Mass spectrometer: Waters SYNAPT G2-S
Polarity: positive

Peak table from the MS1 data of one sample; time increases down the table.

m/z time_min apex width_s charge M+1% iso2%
347.816 4.73 1.5e2 2 - - -
348.067 4.73 1.4e2 11 - - -
413.259 4.73 1.2e2 3 - - -
241.882 4.73 3.5e2 9 - - -
307.858 4.73 2.5e2 3 - - -
115.965 4.73 2.5e2 3 - - -
116.976 4.73 1.7e2 2 - - -
144.982 4.73 7.9e1 1 - - -
100.932 4.74 2.1e2 9 - - -
790.342 4.74 1.5e2 8 - - -
189.931 4.74 1.1e2 2 - - -
158.960 4.74 5.2e2 6 - - -
110.959 4.74 1.9e2 3 - - -
158.095 4.74 1.0e2 3 - - -
137.963 4.75 3.4e2 3 - - -
98.984 4.75 2.4e2 2 - - -
169.016 4.75 1.6e2 3 - - -
290.433 4.75 1.2e2 3 - - -
175.918 4.75 1.1e2 3 - - -
104.008 4.75 4.3e2 1 - - -
141.983 4.75 3.3e2 5 - - -
131.929 4.75 2.4e2 7 - - -
185.923 4.75 1.9e2 5 - - -
219.894 4.75 1.4e2 4 - - -
248.859 4.75 1.2e2 3 - - -
125.106 4.75 1.1e2 2 - - -
197.127 4.75 1.0e2 4 - - -
197.900 4.75 1.0e2 2 - - -
305.955 4.76 3.1e2 1 - - -
229.986 4.76 2.1e2 5 - - -
219.934 4.77 8.3e1 4 - - -
246.858 4.77 2.1e2 4 - - -
275.885 4.77 2.0e2 4 - - -
173.048 4.77 1.9e2 5 - - -
156.961 4.78 3.3e2 8 - - -
152.056 4.78 2.4e2 7 - - -
166.957 4.78 1.9e2 7 - - -
232.474 4.78 1.8e2 6 - - -
121.970 4.78 1.7e2 5 - - -
186.955 4.78 1.0e2 5 - - -
